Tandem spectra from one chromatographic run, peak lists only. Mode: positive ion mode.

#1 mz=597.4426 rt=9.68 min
* (297.1848, 8)
* (301.1970, 4)
* (302.2122, 8)
* (303.2245, 4)
* (315.1889, 100)
* (316.1907, 18)
* (337.1709, 16)
* (338.1744, 6)
* (339.1863, 4)
* (484.3633, 4)
* (487.1169, 5)
* (594.4010, 5)
* (595.4120, 5)
* (597.4437, 100)

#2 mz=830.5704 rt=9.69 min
* (242.1515, 8)
* (280.1528, 4)
* (288.1634, 4)
* (295.1119, 4)
* (306.1752, 4)
* (328.1530, 4)
* (334.1673, 9)
* (598.4024, 5)
* (658.4335, 6)
* (768.5321, 9)
* (770.5447, 14)
* (771.5537, 11)
* (828.5559, 29)
* (830.5660, 100)

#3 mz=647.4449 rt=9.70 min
* (213.0682, 1)
* (322.1555, 1)
* (423.1942, 4)
* (461.2508, 1)
* (475.3068, 1)
* (535.3185, 12)
* (536.3218, 6)
* (537.3303, 4)
* (589.4299, 1)
* (589.8968, 1)
* (591.3862, 1)
* (592.3749, 1)
* (645.4971, 2)
* (647.4434, 100)

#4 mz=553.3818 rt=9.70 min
* (265.2068, 8)
* (296.3200, 8)
* (309.2865, 9)
* (313.1773, 82)
* (314.1756, 19)
* (339.3557, 15)
* (421.2321, 8)
* (489.4552, 8)
* (494.2194, 8)
* (520.3621, 9)
* (536.4863, 9)
* (550.6237, 100)
* (551.6254, 44)
* (553.3843, 56)

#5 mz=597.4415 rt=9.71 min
* (153.0847, 13)
* (191.1452, 10)
* (302.2063, 18)
* (315.1881, 49)
* (316.1813, 18)
* (323.1834, 10)
* (337.1760, 17)
* (341.2071, 30)
* (342.2111, 21)
* (346.7467, 10)
* (373.2542, 10)
* (594.4675, 17)
* (595.4144, 13)
* (597.4410, 100)

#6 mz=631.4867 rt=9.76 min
* (305.1302, 2)
* (313.2664, 2)
* (314.2727, 3)
* (319.2176, 4)
* (331.2086, 2)
* (360.3744, 2)
* (375.2485, 7)
* (422.8560, 3)
* (542.4471, 2)
* (564.4609, 2)
* (583.4583, 3)
* (628.5056, 3)
* (629.4717, 83)
* (631.4852, 100)

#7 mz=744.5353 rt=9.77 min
* (251.0889, 23)
* (269.1031, 21)
* (290.1327, 13)
* (308.1395, 10)
* (460.2517, 10)
* (572.3953, 11)
* (575.3530, 14)
* (630.3782, 9)
* (632.4113, 14)
* (684.5052, 19)
* (685.5139, 15)
* (687.4713, 25)
* (742.5197, 26)
* (744.5350, 100)

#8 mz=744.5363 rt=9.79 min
* (251.0901, 23)
* (269.1041, 8)
* (308.1447, 7)
* (460.2541, 8)
* (463.2143, 6)
* (515.3286, 4)
* (572.3835, 10)
* (575.3520, 5)
* (632.4028, 6)
* (684.5102, 14)
* (685.5100, 10)
* (687.4743, 11)
* (742.5220, 20)
* (744.5340, 100)

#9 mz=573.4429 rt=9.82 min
* (299.1938, 5)
* (317.2064, 100)
* (318.2069, 22)
* (319.2155, 2)
* (473.3515, 3)
* (571.4520, 4)
* (573.4423, 99)

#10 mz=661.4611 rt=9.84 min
* (189.0486, 2)
* (207.0610, 3)
* (225.0746, 11)
* (226.0782, 3)
* (377.1906, 4)
* (489.3083, 9)
* (546.3648, 3)
* (549.3308, 14)
* (550.3470, 5)
* (601.4371, 14)
* (602.4481, 6)
* (658.4928, 11)
* (659.5040, 7)
* (661.4611, 100)

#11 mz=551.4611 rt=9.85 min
* (221.1607, 40)
* (241.1939, 28)
* (249.2192, 72)
* (260.2061, 35)
* (267.2350, 29)
* (277.2153, 100)
* (278.2297, 38)
* (295.2237, 71)
* (336.1926, 31)
* (377.1932, 29)
* (439.2665, 34)
* (531.4427, 32)
* (548.4169, 32)
* (549.4244, 37)

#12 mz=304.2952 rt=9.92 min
* (212.2316, 43)
* (213.0310, 6)
* (280.0462, 6)
* (282.3337, 16)
* (304.2978, 100)

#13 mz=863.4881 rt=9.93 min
* (198.9706, 6)
* (217.0975, 8)
* (221.1077, 6)
* (270.9862, 15)
* (329.0257, 7)
* (447.2383, 7)
* (583.2474, 42)
* (584.2396, 12)
* (585.2464, 8)
* (605.2377, 7)
* (607.2430, 23)
* (608.2487, 9)
* (861.5019, 24)
* (863.4879, 100)

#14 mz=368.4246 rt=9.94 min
* (196.0768, 8)
* (267.1204, 3)
* (289.8161, 6)
* (323.9173, 9)
* (324.3128, 28)
* (325.7901, 3)
* (328.9106, 11)
* (333.2769, 5)
* (338.1591, 6)
* (344.9211, 6)
* (352.1806, 6)
* (365.2068, 6)
* (368.4217, 100)

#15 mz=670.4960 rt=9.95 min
* (275.1018, 2)
* (282.2694, 2)
* (311.2815, 2)
* (316.1104, 2)
* (446.2460, 8)
* (447.2400, 7)
* (558.3723, 21)
* (559.3844, 6)
* (560.3945, 3)
* (620.4737, 3)
* (629.3538, 3)
* (649.0593, 2)
* (667.4800, 3)
* (670.4974, 100)

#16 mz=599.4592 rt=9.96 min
* (232.1330, 7)
* (282.2373, 6)
* (317.2131, 10)
* (326.2159, 6)
* (333.2303, 6)
* (343.2185, 100)
* (344.2244, 19)
* (361.2220, 6)
* (517.3855, 6)
* (552.3651, 11)
* (561.5417, 6)
* (596.3792, 14)
* (596.5263, 6)
* (599.4636, 100)

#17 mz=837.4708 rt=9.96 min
* (301.2064, 8)
* (319.1053, 9)
* (329.0287, 9)
* (377.2675, 8)
* (460.7661, 9)
* (566.0219, 10)
* (581.2280, 17)
* (583.2538, 19)
* (584.2348, 15)
* (585.2458, 11)
* (686.8322, 8)
* (827.3294, 9)
* (835.5176, 11)
* (837.4700, 100)

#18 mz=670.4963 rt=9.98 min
* (316.1251, 2)
* (334.1181, 4)
* (335.1298, 2)
* (446.2387, 7)
* (447.2558, 3)
* (448.2523, 2)
* (498.2949, 2)
* (528.1122, 2)
* (558.3685, 19)
* (559.3803, 6)
* (667.5130, 2)
* (668.4631, 2)
* (668.7906, 2)
* (670.4954, 100)

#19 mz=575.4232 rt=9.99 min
* (295.1636, 2)
* (317.2070, 2)
* (339.0858, 1)
* (351.1719, 4)
* (423.1707, 1)
* (459.2348, 1)
* (463.2997, 11)
* (464.3005, 8)
* (465.2926, 2)
* (483.4378, 1)
* (503.1590, 1)
* (573.2473, 1)
* (573.4388, 4)
* (575.4229, 100)

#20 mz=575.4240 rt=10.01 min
* (239.0504, 1)
* (319.2197, 2)
* (328.2454, 1)
* (333.1673, 1)
* (351.1807, 4)
* (463.3003, 20)
* (464.3034, 3)
* (465.3111, 1)
* (507.2923, 1)
* (518.3864, 1)
* (533.3843, 1)
* (571.4515, 1)
* (573.4304, 1)
* (575.4247, 100)

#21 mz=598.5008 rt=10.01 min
* (144.0340, 78)
* (153.0532, 52)
* (264.2422, 52)
* (311.2852, 50)
* (315.2001, 42)
* (317.2065, 50)
* (318.1381, 68)
* (318.3314, 62)
* (339.1797, 42)
* (343.2239, 100)
* (413.7819, 54)
* (449.0871, 62)
* (552.4700, 46)
* (581.5199, 50)

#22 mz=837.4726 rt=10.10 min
* (301.2061, 7)
* (329.0353, 11)
* (390.1786, 11)
* (521.2059, 12)
* (581.2356, 29)
* (583.2441, 22)
* (584.2570, 11)
* (613.4705, 13)
* (655.5064, 8)
* (693.4134, 9)
* (716.8397, 9)
* (719.7205, 7)
* (835.3256, 7)
* (837.4715, 100)

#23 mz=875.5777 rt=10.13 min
* (231.0961, 9)
* (259.0961, 12)
* (305.1021, 12)
* (323.1111, 17)
* (324.1143, 12)
* (703.4257, 9)
* (813.5977, 8)
* (815.5776, 9)
* (816.5585, 8)
* (871.3195, 9)
* (872.0851, 8)
* (872.6133, 60)
* (873.6203, 46)
* (875.5799, 100)

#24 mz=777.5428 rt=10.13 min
* (198.9706, 6)
* (247.0603, 6)
* (463.3010, 6)
* (481.0022, 6)
* (514.4033, 17)
* (540.2817, 6)
* (553.3544, 7)
* (663.3966, 9)
* (665.4078, 8)
* (718.5106, 13)
* (741.4881, 6)
* (774.6454, 9)
* (775.5242, 100)
* (777.5440, 55)

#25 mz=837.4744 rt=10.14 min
* (270.9871, 5)
* (302.1976, 5)
* (329.0319, 16)
* (380.8667, 5)
* (557.2299, 7)
* (581.2284, 16)
* (582.2272, 6)
* (583.2466, 35)
* (584.2902, 4)
* (613.4827, 7)
* (657.9241, 5)
* (738.0552, 5)
* (835.6213, 5)
* (837.4742, 100)

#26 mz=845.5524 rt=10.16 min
* (449.2219, 18)
* (521.2462, 20)
* (523.2689, 48)
* (537.2548, 19)
* (539.2551, 36)
* (549.2401, 35)
* (551.2499, 22)
* (566.2452, 26)
* (567.2604, 84)
* (617.4999, 19)
* (777.5333, 19)
* (827.5376, 34)
* (843.5961, 53)
* (845.5544, 100)

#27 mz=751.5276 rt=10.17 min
* (174.0932, 3)
* (236.1449, 7)
* (454.3274, 4)
* (495.2881, 8)
* (497.3006, 14)
* (498.3068, 7)
* (514.4257, 3)
* (515.4010, 3)
* (671.4330, 5)
* (673.1024, 3)
* (709.3652, 7)
* (711.3756, 6)
* (748.5564, 4)
* (751.5243, 100)

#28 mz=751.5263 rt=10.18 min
* (243.0786, 3)
* (312.2676, 3)
* (400.2914, 3)
* (474.3621, 3)
* (475.3984, 3)
* (496.2882, 6)
* (497.3011, 21)
* (498.3090, 8)
* (514.4005, 4)
* (709.3862, 6)
* (711.3871, 4)
* (731.0927, 4)
* (749.4746, 5)
* (751.5299, 100)

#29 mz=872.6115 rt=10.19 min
* (259.0942, 17)
* (305.0960, 28)
* (323.1148, 42)
* (342.1210, 11)
* (589.3397, 14)
* (664.4807, 11)
* (700.4720, 20)
* (812.6199, 14)
* (815.5564, 24)
* (816.5732, 12)
* (869.0805, 16)
* (869.6614, 12)
* (870.6060, 28)
* (872.6194, 100)

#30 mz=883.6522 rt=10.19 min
* (295.1033, 15)
* (333.1906, 16)
* (518.7203, 14)
* (591.2630, 19)
* (607.2449, 16)
* (625.4015, 48)
* (626.3947, 15)
* (627.4221, 43)
* (628.4254, 23)
* (777.5308, 42)
* (778.5352, 21)
* (880.4842, 19)
* (881.6492, 50)
* (883.6623, 100)

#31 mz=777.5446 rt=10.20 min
* (431.2870, 2)
* (497.2986, 19)
* (498.3182, 3)
* (499.3257, 2)
* (514.4236, 2)
* (521.3073, 9)
* (523.3183, 4)
* (658.7256, 2)
* (715.5130, 2)
* (773.5650, 4)
* (774.4889, 2)
* (775.1881, 2)
* (775.5423, 6)
* (777.5438, 100)

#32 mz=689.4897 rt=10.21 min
* (151.0801, 15)
* (466.2390, 17)
* (541.6755, 16)
* (543.4870, 12)
* (557.3654, 12)
* (576.1675, 13)
* (577.3571, 15)
* (604.5244, 13)
* (617.4605, 11)
* (686.1976, 16)
* (686.4435, 29)
* (686.9188, 17)
* (687.4884, 32)
* (689.4973, 100)

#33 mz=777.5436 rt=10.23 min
* (156.1364, 2)
* (236.1450, 2)
* (313.2741, 2)
* (497.3002, 12)
* (498.3031, 3)
* (499.3000, 2)
* (521.3041, 4)
* (522.3094, 4)
* (615.4284, 2)
* (738.1592, 2)
* (765.4770, 2)
* (774.5603, 2)
* (775.5270, 5)
* (777.5444, 100)

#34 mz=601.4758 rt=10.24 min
* (159.1136, 8)
* (345.2362, 43)
* (346.2515, 8)
* (347.2420, 10)
* (403.1918, 7)
* (450.9127, 9)
* (471.2794, 6)
* (540.4596, 6)
* (543.2344, 6)
* (557.5008, 6)
* (558.7960, 10)
* (598.6089, 32)
* (599.6246, 32)
* (601.4791, 100)

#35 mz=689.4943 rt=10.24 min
* (309.2865, 7)
* (319.2306, 8)
* (433.2883, 7)
* (463.3010, 10)
* (465.2391, 10)
* (570.4895, 6)
* (577.3589, 18)
* (579.3820, 11)
* (623.4703, 11)
* (673.5159, 7)
* (686.4271, 10)
* (686.6022, 13)
* (687.5076, 16)
* (689.4896, 100)

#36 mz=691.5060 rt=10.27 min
* (249.1086, 6)
* (273.1447, 5)
* (465.2377, 4)
* (472.7059, 6)
* (537.4949, 12)
* (577.3813, 14)
* (578.3488, 4)
* (579.3782, 16)
* (580.4006, 6)
* (648.3938, 6)
* (673.6979, 4)
* (688.6879, 7)
* (689.5033, 29)
* (691.5106, 100)

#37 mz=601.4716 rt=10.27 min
* (283.2628, 24)
* (317.1270, 16)
* (341.2020, 13)
* (345.2289, 50)
* (346.2303, 29)
* (362.3254, 11)
* (499.5052, 15)
* (540.4152, 10)
* (574.4703, 11)
* (592.8267, 11)
* (598.6118, 69)
* (599.4293, 20)
* (599.6211, 37)
* (601.4772, 100)

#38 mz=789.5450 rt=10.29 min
* (233.0761, 2)
* (261.0766, 3)
* (279.0832, 7)
* (297.0915, 5)
* (505.2695, 3)
* (617.4019, 7)
* (674.4520, 2)
* (677.4166, 6)
* (678.4199, 3)
* (729.5226, 10)
* (730.5275, 4)
* (786.5743, 11)
* (787.5833, 5)
* (789.5433, 100)

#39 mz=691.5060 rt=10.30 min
* (200.1322, 7)
* (243.1681, 7)
* (295.1909, 6)
* (402.1940, 6)
* (467.2560, 7)
* (519.2656, 8)
* (560.3038, 7)
* (570.9769, 11)
* (577.3734, 9)
* (579.3784, 22)
* (688.6002, 9)
* (688.9389, 7)
* (689.4913, 63)
* (691.5077, 100)

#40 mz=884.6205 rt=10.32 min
* (254.1544, 7)
* (256.1603, 8)
* (333.2033, 7)
* (430.8106, 7)
* (600.3438, 12)
* (609.2614, 6)
* (627.4146, 14)
* (712.4780, 8)
* (713.4691, 10)
* (772.4904, 7)
* (824.5917, 11)
* (881.6451, 10)
* (882.6369, 15)
* (884.6204, 100)

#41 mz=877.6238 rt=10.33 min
* (213.0776, 4)
* (287.0813, 4)
* (323.1033, 6)
* (328.1877, 4)
* (502.3873, 4)
* (521.2205, 4)
* (522.2120, 5)
* (581.2379, 5)
* (598.2402, 4)
* (599.2280, 4)
* (600.2446, 4)
* (875.4006, 4)
* (875.5820, 9)
* (877.6257, 100)

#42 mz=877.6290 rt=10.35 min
* (219.1028, 6)
* (331.1971, 5)
* (448.2179, 5)
* (595.2590, 6)
* (600.2485, 6)
* (771.4498, 5)
* (817.6002, 5)
* (831.0385, 5)
* (833.2635, 6)
* (859.2240, 5)
* (873.5671, 6)
* (874.3926, 5)
* (875.5579, 11)
* (877.6316, 100)

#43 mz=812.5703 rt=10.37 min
* (150.1238, 100)
* (151.1291, 7)
* (237.0735, 4)
* (279.0763, 5)
* (465.2377, 4)
* (475.2114, 6)
* (519.2334, 6)
* (536.2370, 20)
* (537.2429, 27)
* (538.2450, 8)
* (779.5122, 5)
* (808.4750, 4)
* (809.7358, 7)
* (810.5205, 5)

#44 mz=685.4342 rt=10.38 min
* (215.1203, 3)
* (251.1956, 2)
* (291.1090, 2)
* (300.2173, 3)
* (317.1951, 2)
* (349.2559, 2)
* (361.1978, 2)
* (409.1996, 3)
* (583.4893, 2)
* (601.4345, 3)
* (627.5280, 2)
* (645.4268, 3)
* (683.5707, 5)
* (685.4300, 100)

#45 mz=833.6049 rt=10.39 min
* (329.0197, 4)
* (355.4301, 3)
* (433.5272, 3)
* (439.5071, 4)
* (581.2481, 4)
* (583.2482, 6)
* (686.3677, 3)
* (751.3104, 3)
* (790.0627, 4)
* (817.5321, 3)
* (829.6973, 4)
* (830.6059, 4)
* (831.5703, 5)
* (833.6069, 100)

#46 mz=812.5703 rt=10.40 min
* (150.1242, 100)
* (151.1314, 11)
* (217.0976, 3)
* (251.0845, 3)
* (426.2580, 4)
* (461.2041, 3)
* (463.2132, 4)
* (475.2137, 8)
* (536.2330, 12)
* (537.2428, 17)
* (538.2578, 9)
* (637.4675, 6)
* (808.8613, 5)
* (809.4509, 6)

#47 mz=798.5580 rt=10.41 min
* (261.1324, 35)
* (328.1877, 46)
* (331.1275, 36)
* (332.2304, 40)
* (389.3355, 36)
* (496.3901, 37)
* (572.5468, 40)
* (574.3319, 63)
* (590.3770, 36)
* (686.4504, 83)
* (687.4394, 56)
* (794.5776, 45)
* (795.5810, 100)
* (795.7372, 40)

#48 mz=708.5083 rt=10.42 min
* (439.1986, 46)
* (495.2648, 90)
* (496.2526, 36)
* (551.3257, 44)
* (552.3254, 28)
* (589.3088, 26)
* (607.3683, 85)
* (608.3827, 69)
* (619.3787, 30)
* (663.4523, 100)
* (664.4314, 31)
* (665.4392, 30)
* (704.5045, 33)
* (706.4573, 28)

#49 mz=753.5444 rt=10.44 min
* (207.1272, 5)
* (236.1518, 8)
* (474.8844, 6)
* (475.3568, 6)
* (476.2606, 5)
* (493.2988, 5)
* (497.2852, 5)
* (511.3425, 5)
* (542.5809, 7)
* (711.3630, 6)
* (721.4553, 6)
* (750.0987, 5)
* (751.5681, 15)
* (753.5435, 100)

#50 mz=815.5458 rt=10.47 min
* (150.1240, 16)
* (463.2108, 15)
* (475.2232, 8)
* (476.2131, 6)
* (508.2251, 6)
* (520.2169, 5)
* (536.2336, 69)
* (537.2403, 100)
* (538.2469, 48)
* (539.2524, 8)
* (590.4587, 5)
* (756.6841, 5)
* (783.2687, 5)
* (815.5435, 73)

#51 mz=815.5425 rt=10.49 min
* (150.1251, 33)
* (463.2120, 24)
* (465.2102, 11)
* (475.2060, 22)
* (508.2111, 10)
* (519.2278, 10)
* (536.2372, 86)
* (537.2485, 100)
* (538.2458, 41)
* (539.2491, 15)
* (559.2780, 12)
* (589.4761, 17)
* (590.4567, 10)
* (815.5477, 60)

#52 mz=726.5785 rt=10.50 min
* (253.0698, 32)
* (274.3048, 9)
* (309.1632, 11)
* (310.1392, 19)
* (443.3509, 11)
* (537.3734, 10)
* (578.3423, 10)
* (629.2537, 16)
* (685.4306, 100)
* (686.4329, 20)
* (687.4372, 16)
* (717.4714, 9)
* (723.5778, 17)
* (724.5682, 9)

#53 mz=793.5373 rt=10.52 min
* (198.9526, 10)
* (222.9981, 10)
* (376.0057, 15)
* (511.2659, 10)
* (514.4095, 16)
* (528.4200, 9)
* (557.4406, 14)
* (617.5094, 16)
* (710.4709, 10)
* (713.2772, 10)
* (789.5757, 54)
* (790.5726, 36)
* (791.4890, 16)
* (793.5325, 100)

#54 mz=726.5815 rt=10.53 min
* (253.0580, 15)
* (301.1348, 19)
* (431.1812, 13)
* (446.4165, 11)
* (471.3279, 11)
* (503.6597, 12)
* (679.4017, 15)
* (685.4252, 100)
* (686.4334, 85)
* (703.4371, 28)
* (713.1070, 13)
* (723.5638, 23)
* (724.5927, 12)
* (725.0198, 13)

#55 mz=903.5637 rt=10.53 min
* (503.2370, 47)
* (538.2515, 68)
* (538.3869, 24)
* (565.2408, 32)
* (567.2512, 25)
* (581.2474, 24)
* (606.2576, 32)
* (625.2695, 60)
* (626.2572, 26)
* (837.4706, 26)
* (885.5195, 34)
* (886.5508, 27)
* (899.9674, 26)
* (903.5638, 100)

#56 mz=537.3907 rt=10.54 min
* (247.1305, 2)
* (282.2695, 2)
* (283.2873, 2)
* (288.0824, 2)
* (290.1527, 3)
* (369.1930, 3)
* (400.3808, 2)
* (401.2741, 3)
* (519.3885, 2)
* (533.4875, 2)
* (534.3124, 2)
* (535.2986, 3)
* (535.3885, 2)
* (537.3913, 100)

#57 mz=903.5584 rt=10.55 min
* (200.9447, 28)
* (506.2347, 28)
* (538.2377, 58)
* (565.2323, 74)
* (566.2409, 45)
* (625.2624, 100)
* (626.2594, 41)
* (837.4728, 66)
* (838.4734, 45)
* (886.5173, 39)
* (899.2936, 28)
* (899.6971, 48)
* (900.7827, 30)
* (903.5674, 77)

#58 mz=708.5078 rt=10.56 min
* (327.0685, 15)
* (383.1346, 20)
* (439.1925, 46)
* (495.2627, 100)
* (496.2622, 32)
* (551.3209, 82)
* (552.3284, 25)
* (607.3827, 77)
* (608.3871, 48)
* (609.4055, 12)
* (663.4455, 72)
* (664.4525, 27)
* (665.4557, 18)
* (705.5198, 12)

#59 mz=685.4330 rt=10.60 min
* (653.5822, 1)
* (685.4318, 100)

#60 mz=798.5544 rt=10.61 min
* (136.1111, 100)
* (163.1433, 22)
* (257.1509, 25)
* (294.2279, 24)
* (540.5338, 22)
* (551.3320, 19)
* (579.5080, 19)
* (598.8641, 27)
* (607.3923, 22)
* (674.3600, 22)
* (689.5079, 23)
* (714.4524, 23)
* (794.5345, 37)
* (796.7137, 24)

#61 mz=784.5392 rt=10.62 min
* (439.2080, 48)
* (495.2632, 50)
* (551.3237, 47)
* (573.4873, 50)
* (595.4673, 40)
* (611.4680, 72)
* (612.4575, 54)
* (613.4678, 82)
* (614.4863, 76)
* (663.4453, 45)
* (767.4616, 60)
* (768.4782, 39)
* (780.5704, 100)
* (781.5519, 87)

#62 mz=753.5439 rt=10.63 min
* (340.7430, 1)
* (353.2941, 1)
* (401.1337, 1)
* (463.3423, 1)
* (474.4122, 1)
* (514.3919, 1)
* (515.4466, 1)
* (552.3384, 1)
* (607.3875, 2)
* (695.3621, 1)
* (709.3785, 2)
* (711.3690, 2)
* (718.2400, 1)
* (753.5393, 100)

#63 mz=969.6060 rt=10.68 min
* (313.2679, 4)
* (511.2838, 7)
* (538.0912, 4)
* (551.3245, 4)
* (552.3074, 9)
* (631.5199, 10)
* (673.3447, 5)
* (675.3867, 4)
* (713.3801, 5)
* (807.5538, 26)
* (808.5610, 11)
* (809.5711, 11)
* (863.4851, 9)
* (969.6071, 100)

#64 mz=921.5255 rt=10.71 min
* (520.1824, 15)
* (537.1896, 14)
* (565.2045, 19)
* (566.2041, 17)
* (583.1885, 13)
* (593.1923, 21)
* (625.2175, 100)
* (626.2220, 31)
* (627.2153, 28)
* (628.2109, 20)
* (641.2639, 23)
* (642.2314, 20)
* (643.2294, 28)
* (645.2211, 17)

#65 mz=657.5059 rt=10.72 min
* (227.0717, 41)
* (262.2256, 32)
* (280.1529, 58)
* (316.1176, 32)
* (415.3395, 43)
* (535.3885, 38)
* (556.4778, 36)
* (571.3730, 47)
* (591.4772, 36)
* (638.3047, 55)
* (638.4658, 34)
* (639.6583, 34)
* (655.4005, 41)
* (655.5469, 100)

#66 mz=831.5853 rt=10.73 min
* (172.1139, 18)
* (233.1345, 16)
* (481.1281, 17)
* (536.2444, 17)
* (553.2743, 63)
* (554.2845, 24)
* (607.3333, 32)
* (717.4544, 17)
* (752.3767, 21)
* (780.7910, 18)
* (793.5606, 16)
* (827.5792, 25)
* (828.4955, 16)
* (831.5920, 100)

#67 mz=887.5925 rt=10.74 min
* (335.2116, 24)
* (531.2301, 37)
* (537.2442, 16)
* (559.2319, 15)
* (563.2156, 16)
* (564.2083, 17)
* (578.2326, 16)
* (591.2505, 100)
* (592.2522, 35)
* (609.2725, 27)
* (610.2648, 34)
* (611.2697, 33)
* (775.5424, 26)
* (885.6326, 44)

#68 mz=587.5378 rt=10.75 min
* (180.0649, 9)
* (330.2929, 10)
* (409.2044, 10)
* (415.2096, 10)
* (417.3816, 10)
* (429.3961, 10)
* (499.7048, 8)
* (567.5549, 11)
* (570.4439, 10)
* (571.4035, 11)
* (572.6232, 8)
* (583.3661, 14)
* (584.6139, 10)
* (587.5379, 100)

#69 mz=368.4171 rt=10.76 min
* (243.8545, 6)
* (261.8334, 6)
* (285.8795, 10)
* (312.0618, 16)
* (324.3305, 18)
* (333.8940, 8)
* (341.2020, 7)
* (343.9274, 20)
* (364.1843, 6)
* (365.2190, 19)
* (368.4182, 100)

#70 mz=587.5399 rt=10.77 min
* (281.1568, 7)
* (295.1909, 6)
* (306.7135, 4)
* (356.3320, 10)
* (389.3481, 5)
* (501.3591, 7)
* (506.3816, 6)
* (553.9395, 4)
* (567.5701, 5)
* (572.4554, 4)
* (584.4906, 6)
* (584.5985, 6)
* (585.4348, 7)
* (587.5400, 100)

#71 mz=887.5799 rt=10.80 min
* (515.2440, 18)
* (531.2360, 44)
* (532.2391, 18)
* (550.2499, 20)
* (559.2297, 18)
* (560.2429, 19)
* (591.2540, 100)
* (592.2520, 51)
* (608.2600, 29)
* (609.2610, 85)
* (610.2614, 37)
* (611.2902, 17)
* (870.5784, 29)
* (885.6533, 32)

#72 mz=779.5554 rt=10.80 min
* (217.0976, 12)
* (490.3160, 14)
* (497.2977, 29)
* (500.3900, 11)
* (514.4093, 10)
* (523.3297, 12)
* (589.4791, 10)
* (611.4651, 11)
* (629.4457, 12)
* (756.0005, 12)
* (766.4474, 10)
* (777.1465, 17)
* (777.5427, 19)
* (779.5560, 100)

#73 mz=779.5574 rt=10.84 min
* (239.2279, 6)
* (251.0037, 6)
* (251.0946, 5)
* (367.1342, 5)
* (453.1761, 8)
* (489.4131, 6)
* (497.3050, 17)
* (514.4070, 8)
* (523.3171, 12)
* (524.3251, 5)
* (569.5917, 7)
* (611.4719, 5)
* (776.9756, 6)
* (779.5536, 100)

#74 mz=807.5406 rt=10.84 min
* (198.9775, 9)
* (241.0653, 10)
* (293.1683, 11)
* (339.3206, 10)
* (363.0052, 10)
* (437.2116, 10)
* (473.3021, 9)
* (479.0331, 13)
* (504.3610, 9)
* (511.2761, 16)
* (631.5215, 10)
* (805.4427, 19)
* (805.5746, 23)
* (807.5437, 100)

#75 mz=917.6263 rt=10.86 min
* (287.1115, 14)
* (351.0989, 30)
* (493.1714, 21)
* (549.2161, 13)
* (588.2106, 13)
* (605.2375, 16)
* (623.2353, 45)
* (625.2222, 19)
* (677.3430, 15)
* (745.4865, 30)
* (857.6000, 28)
* (914.6624, 19)
* (915.6787, 23)
* (917.6263, 100)

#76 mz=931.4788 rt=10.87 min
* (343.7029, 13)
* (522.0068, 13)
* (566.7503, 13)
* (583.2537, 24)
* (595.2972, 13)
* (607.2479, 17)
* (632.1905, 14)
* (863.4858, 100)
* (864.4925, 47)
* (865.4989, 31)
* (866.5012, 14)
* (927.7927, 16)
* (928.5266, 13)
* (929.7335, 15)

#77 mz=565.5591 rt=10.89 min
* (281.2932, 23)
* (282.2798, 51)
* (283.2806, 24)
* (297.0997, 11)
* (299.3013, 10)
* (309.3202, 12)
* (310.3070, 100)
* (311.3088, 13)
* (327.3317, 21)
* (328.3379, 14)
* (524.8799, 16)
* (562.4007, 18)
* (562.5696, 10)
* (563.4081, 19)

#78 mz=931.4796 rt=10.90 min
* (349.7088, 14)
* (505.3063, 10)
* (583.2410, 11)
* (795.3394, 11)
* (830.5361, 11)
* (863.4769, 58)
* (864.4814, 100)
* (865.4938, 32)
* (866.4802, 19)
* (867.4952, 12)
* (903.5720, 10)
* (928.4413, 10)
* (928.7896, 20)
* (929.6851, 14)

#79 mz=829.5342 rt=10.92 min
* (259.1071, 18)
* (301.7878, 33)
* (438.2519, 15)
* (477.3417, 17)
* (513.3193, 17)
* (549.2861, 18)
* (554.2095, 20)
* (582.8890, 17)
* (740.4298, 17)
* (757.9122, 19)
* (783.6078, 16)
* (825.6917, 25)
* (827.5959, 16)
* (829.5414, 100)

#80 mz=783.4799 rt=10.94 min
* (194.9967, 32)
* (573.5041, 32)
* (595.4527, 35)
* (611.4541, 78)
* (612.4780, 29)
* (613.4724, 100)
* (614.4838, 30)
* (765.4594, 60)
* (767.4821, 56)
* (768.4849, 31)
* (780.5641, 33)
* (780.6734, 35)
* (781.6616, 49)
* (783.4776, 42)

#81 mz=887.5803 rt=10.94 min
* (533.2148, 32)
* (549.2411, 45)
* (559.2026, 32)
* (574.4351, 23)
* (591.2537, 100)
* (592.2577, 36)
* (609.2665, 77)
* (610.2585, 33)
* (611.2516, 26)
* (615.4743, 32)
* (870.5743, 24)
* (878.8613, 24)
* (883.7288, 26)
* (885.6619, 50)

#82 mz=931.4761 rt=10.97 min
* (380.2450, 17)
* (428.7227, 21)
* (583.2427, 29)
* (584.2501, 29)
* (610.2745, 18)
* (626.2512, 18)
* (655.2355, 22)
* (659.3967, 18)
* (859.5095, 17)
* (863.4845, 100)
* (864.4927, 71)
* (865.5058, 60)
* (866.5059, 21)
* (929.6541, 18)

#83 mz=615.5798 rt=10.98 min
* (218.1697, 13)
* (395.9543, 10)
* (396.1700, 10)
* (422.2927, 10)
* (450.1145, 10)
* (542.2989, 14)
* (560.7567, 11)
* (575.3416, 11)
* (578.4803, 13)
* (599.4571, 11)
* (611.3458, 11)
* (612.6389, 10)
* (613.4247, 24)
* (615.5713, 100)

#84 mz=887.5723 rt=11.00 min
* (427.0217, 25)
* (454.2896, 22)
* (521.3332, 23)
* (550.2569, 44)
* (589.3243, 23)
* (591.2639, 62)
* (592.2582, 30)
* (595.9662, 25)
* (609.2568, 100)
* (610.2808, 23)
* (611.2474, 28)
* (612.2592, 26)
* (615.4911, 29)
* (885.6530, 44)

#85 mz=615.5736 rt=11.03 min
* (263.8798, 11)
* (279.1190, 8)
* (284.2543, 7)
* (310.3188, 9)
* (326.0318, 10)
* (500.4176, 7)
* (550.4941, 7)
* (573.3557, 7)
* (592.9666, 9)
* (594.5198, 7)
* (612.6478, 7)
* (613.4394, 8)
* (613.6079, 6)
* (615.5746, 100)

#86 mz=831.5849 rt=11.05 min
* (362.6774, 15)
* (511.2273, 17)
* (553.2645, 23)
* (583.2584, 17)
* (589.3088, 18)
* (590.3655, 17)
* (608.3517, 19)
* (610.3848, 19)
* (617.4131, 15)
* (719.4885, 22)
* (827.6489, 24)
* (827.8993, 15)
* (828.6452, 15)
* (831.5832, 100)

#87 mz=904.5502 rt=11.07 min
* (291.0982, 58)
* (537.2548, 74)
* (562.8720, 56)
* (573.2946, 58)
* (607.2809, 68)
* (608.2621, 68)
* (617.5082, 51)
* (625.2317, 84)
* (661.2969, 72)
* (720.9419, 53)
* (837.4628, 100)
* (838.5015, 53)
* (901.5582, 81)
* (902.5803, 53)

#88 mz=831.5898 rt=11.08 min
* (368.3322, 7)
* (438.6523, 8)
* (443.1228, 11)
* (504.3324, 9)
* (551.2527, 8)
* (609.3773, 8)
* (609.8966, 8)
* (719.4584, 9)
* (784.5003, 9)
* (812.5277, 8)
* (828.3029, 9)
* (829.5553, 9)
* (829.6232, 11)
* (831.5861, 100)

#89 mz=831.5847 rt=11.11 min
* (477.1995, 7)
* (551.2422, 8)
* (589.3243, 7)
* (592.3555, 7)
* (603.5219, 9)
* (719.4515, 12)
* (720.4811, 11)
* (730.4553, 8)
* (770.4941, 7)
* (775.5293, 9)
* (783.5186, 8)
* (816.0384, 8)
* (827.6852, 14)
* (831.5931, 100)

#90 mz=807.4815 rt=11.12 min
* (198.9745, 66)
* (288.0500, 51)
* (409.1787, 51)
* (464.2896, 60)
* (470.2561, 51)
* (478.3915, 51)
* (511.2849, 51)
* (528.2443, 51)
* (528.3615, 55)
* (551.4667, 60)
* (576.3972, 49)
* (631.4625, 60)
* (638.4175, 57)
* (805.4631, 100)

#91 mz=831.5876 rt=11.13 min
* (279.0657, 5)
* (388.3425, 5)
* (534.2773, 5)
* (539.3044, 7)
* (553.2757, 4)
* (554.1946, 6)
* (608.3500, 5)
* (670.3765, 5)
* (719.4596, 14)
* (720.4833, 6)
* (814.6550, 6)
* (827.7159, 7)
* (829.6271, 6)
* (831.5922, 100)

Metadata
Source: Cyanobacteria
Acquired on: microTOF LC
Preparation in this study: Crude extracts and 75% and 100% MeOH fractions after C8 chromatography; analysed by LC-MS on a microTOF LC instrument.
This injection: setting: freshwater; method: microTOF LC; material: culture extract
Dataset: Freshwater Cyanobacteria Crudes and Fractions University of Hawaii at Manoa
